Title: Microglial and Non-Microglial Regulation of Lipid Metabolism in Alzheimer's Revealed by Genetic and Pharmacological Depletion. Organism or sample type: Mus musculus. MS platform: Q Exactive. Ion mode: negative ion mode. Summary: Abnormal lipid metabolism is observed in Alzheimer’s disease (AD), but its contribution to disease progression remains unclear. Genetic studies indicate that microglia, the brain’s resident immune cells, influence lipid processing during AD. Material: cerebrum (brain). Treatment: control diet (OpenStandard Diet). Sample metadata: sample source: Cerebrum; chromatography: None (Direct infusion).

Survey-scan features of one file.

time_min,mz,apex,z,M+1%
1.38,575.281,3.0e4,-,-
1.38,797.546,1.0e4,-,-
1.38,552.972,1.0e4,-,-
1.38,760.484,8.5e3,-,-
1.39,621.286,1.8e4,-,-
1.39,975.417,1.1e4,-,-
1.39,628.369,9.2e3,-,-
1.39,902.950,9.0e3,-,-
1.39,784.432,8.0e3,-,-
1.40,807.931,1.1e4,-,-
1.40,670.956,1.1e4,-,-
1.40,607.223,8.4e3,-,-
1.43,749.493,9.8e3,-,-
1.43,577.278,9.1e3,-,-
1.43,716.520,8.4e3,-,-
1.44,812.538,1.6e4,-,-
1.44,693.943,1.0e4,-,-
1.44,600.427,9.9e3,-,-
1.44,792.543,9.2e3,-,-
1.44,934.422,7.7e3,-,-
1.44,728.557,6.6e3,-,-
1.45,852.839,1.8e4,-,-
1.45,809.514,1.3e4,-,-
1.45,921.847,1.2e4,-,-
1.45,974.827,1.1e4,-,-
1.45,613.421,1.1e4,-,-
1.45,669.345,8.9e3,-,-
1.45,739.000,8.9e3,2,117
1.45,818.580,8.3e3,-,-
1.45,603.249,8.3e3,-,-
1.45,722.949,7.2e3,-,-
1.45,972.831,3.0e4,-,-
1.45,663.334,1.1e4,-,-
1.45,861.638,8.5e3,-,-
1.46,660.949,1.1e4,-,-
1.47,608.940,1.8e4,-,-
1.47,559.455,1.0e4,-,-
1.47,874.604,6.8e3,-,-
1.48,591.312,1.1e4,-,-
1.48,620.960,1.0e4,-,-
1.48,651.946,1.0e4,-,-
1.48,970.918,9.8e3,-,-
1.48,921.926,9.8e3,-,-
1.48,592.456,8.8e3,-,-
1.49,961.884,8.3e3,-,-
1.50,938.829,1.9e4,-,-
1.50,761.992,1.1e4,-,-
1.50,576.285,1.1e4,-,-
1.50,864.566,1.1e4,-,-
1.50,817.532,1.0e4,-,-
1.50,552.271,1.0e4,-,-
1.50,685.500,9.2e3,-,-
1.50,724.447,8.8e3,-,-
1.50,627.436,8.2e3,-,-
1.50,635.339,8.1e3,-,-
1.51,599.423,2.6e4,-,-
1.51,674.947,2.1e4,-,-
1.51,812.541,1.7e4,-,-
1.51,691.454,1.4e4,-,-
1.51,748.984,9.9e3,-,-
1.51,838.537,8.7e3,-,-
1.51,904.946,7.8e3,-,-
1.51,570.947,6.3e3,-,-
1.52,577.260,2.6e4,-,-
1.52,874.926,1.3e4,-,-
1.52,652.948,1.1e4,-,-
1.52,603.403,1.0e4,-,-
1.52,844.944,9.3e3,-,-
1.52,724.483,9.1e3,-,-
1.52,765.523,8.8e3,-,-
1.52,724.264,6.9e3,-,-
1.52,761.491,1.3e4,-,-
1.52,750.497,1.3e4,-,-
1.52,795.441,1.1e4,-,-
1.52,595.411,1.1e4,-,-
1.52,561.266,1.0e4,-,-
1.52,578.912,1.0e4,-,-
1.52,802.513,9.7e3,-,-
1.52,876.620,9.6e3,-,-
1.52,861.891,9.3e3,-,-
1.52,851.524,9.1e3,-,-
1.52,974.827,8.6e3,-,-
1.52,660.551,8.0e3,-,-
1.52,848.635,7.8e3,-,-
1.53,735.479,1.1e4,-,-
1.53,551.245,1.1e4,-,-
1.53,892.615,1.0e4,-,-
1.53,996.972,1.0e4,-,-
1.53,834.947,1.0e4,-,-
1.53,894.940,9.9e3,-,-
1.53,744.551,9.4e3,-,-
1.53,904.927,9.4e3,-,-
1.53,584.432,9.0e3,-,-
1.53,757.935,8.9e3,-,-
1.53,600.973,8.3e3,-,-
1.53,749.491,8.1e3,-,-
1.53,639.319,7.9e3,-,-
1.53,716.520,7.9e3,-,-
1.54,791.937,1.6e4,-,-
1.54,901.425,1.1e4,-,-
